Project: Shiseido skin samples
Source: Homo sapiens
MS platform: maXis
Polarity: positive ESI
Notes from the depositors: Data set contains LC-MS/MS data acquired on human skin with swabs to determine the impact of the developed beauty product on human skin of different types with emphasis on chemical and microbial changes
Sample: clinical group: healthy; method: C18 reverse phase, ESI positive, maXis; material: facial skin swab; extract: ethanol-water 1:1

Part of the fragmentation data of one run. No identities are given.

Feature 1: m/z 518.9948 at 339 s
80.054[366]|89.058[305]|93.074[259]|113.058[244]|133.086[549]|165.099[277]|175.108[207]|191.129[283]|225.179[299]|226.887[232]|227.780[305]|228.910[223]|233.068[317]|233.177[238]|238.963[198]|311.894[259]|328.968[296]|331.110[223]|336.378[351]|369.894[467]|391.069[247]|392.922[213]|408.826[216]|413.929[268]|460.321[408]|469.247[357]|480.485[259]|498.493[662]|503.830[366]|507.227[223]|507.489[1000]|516.507[344]|516.954[348]|517.312[406]|517.352[210]|517.389[213]

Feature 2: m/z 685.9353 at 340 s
87.040[592]|95.083[444]|102.065[728]|115.071[686]|133.083[946]|161.123[432]|165.099[751]|170.119[604]|177.111[1000]|187.110[485]|189.042[467]|199.094[538]|245.147[627]|264.128[562]|276.144[592]|283.171[692]|283.197[491]|287.011[497]|294.213[432]|310.830[479]|319.895[586]|324.738[538]|377.222[533]|455.204[509]|461.259[799]|501.762[669]|527.224[680]|530.807[621]|565.116[426]|601.188[479]|625.371[467]|638.341[621]|643.616[669]|666.416[485]

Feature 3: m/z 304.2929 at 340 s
91.055[599]|173.011[136]|209.151[190]|212.238[1000]|218.026[48]|225.886[158]|236.902[246]|246.963[222]|253.149[185]|256.223[136]|258.997[160]|270.071[211]|270.926[243]|282.183[262]

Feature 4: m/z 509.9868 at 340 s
87.041[185]|105.030[173]|133.084[771]|135.111[202]|135.147[262]|136.078[312]|161.096[271]|165.067[205]|176.084[342]|177.113[500]|186.985[286]|188.980[241]|189.043[170]|221.134[348]|233.084[250]|240.995[182]|263.093[277]|281.837[223]|292.979[354]|293.169[232]|309.964[217]|315.865[253]|321.942[253]|339.981[274]|351.200[277]|361.227[238]|385.980[205]|438.507[292]|441.252[202]|451.485[283]|461.474[336]|472.160[176]|498.497[396]|498.982[262]|506.770[199]|507.509[1000]

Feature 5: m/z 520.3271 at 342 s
170.859[138]|177.108[161]|184.071[1000]|207.051[184]|221.132[194]|225.000[117]|235.103[145]|240.100[120]|243.154[143]|247.980[182]|273.844[164]|274.146[120]|281.130[141]|285.185[122]|290.147[198]|301.175[148]|334.122[115]|337.270[115]|337.315[171]|341.958[117]|357.419[133]|360.788[178]|375.870[122]|395.980[141]|404.490[148]|412.823[171]|427.457[115]|433.917[117]|451.495[170]|454.933[182]|498.498[449]|507.485[646]|508.038[189]|510.514[207]|511.022[148]|517.308[141]

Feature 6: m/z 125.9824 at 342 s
89.961[1000]|95.020[876]

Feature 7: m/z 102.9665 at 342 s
81.013[528]|84.969[646]|88.023[1000]|97.029[776]

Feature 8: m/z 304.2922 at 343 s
91.056[176]|109.099[195]|112.999[158]|167.055[41]|204.092[171]|212.235[1000]|213.237[273]|244.996[126]|247.056[226]|277.131[106]|285.284[178]|295.961[85]

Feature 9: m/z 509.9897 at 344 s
87.058[124]|89.056[415]|133.084[119]|147.100[134]|173.131[184]|177.126[146]|191.132[197]|199.030[196]|202.112[154]|205.137[179]|217.035[124]|247.159[130]|261.193[117]|265.190[119]|274.854[179]|283.182[288]|295.186[139]|320.931[182]|327.919[177]|343.381[122]|364.916[132]|365.841[176]|380.819[129]|388.852[141]|390.461[152]|416.135[152]|418.248[125]|423.259[151]|441.343[161]|452.268[191]|498.500[171]|498.996[169]|500.594[209]|500.709[152]|507.499[1000]|507.984[171]

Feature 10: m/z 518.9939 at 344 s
89.057[728]|101.058[259]|103.077[277]|117.089[208]|123.091[295]|124.084[333]|133.085[457]|135.116[222]|141.058[216]|143.107[219]|173.091[211]|191.129[393]|227.946[267]|283.172[208]|304.858[293]|305.107[237]|306.872[179]|312.133[256]|319.952[208]|321.924[367]|321.996[198]|331.053[201]|356.003[185]|357.867[259]|417.245[243]|427.771[280]|446.871[198]|456.311[203]|458.933[198]|475.197[224]|476.751[187]|476.995[190]|498.492[583]|507.493[1000]|508.000[324]|517.316[314]

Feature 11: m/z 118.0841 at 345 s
100.023[122]|101.025[132]|115.935[61]|116.012[74]|118.085[1000]

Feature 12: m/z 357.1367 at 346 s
108.095[1000]|174.070[595]|190.951[706]|201.113[730]|221.029[730]|239.037[651]|309.176[747]|318.964[206]|320.868[770]|323.221[754]|338.886[238]|339.116[333]|341.884[969]|345.044[445]|355.142[659]
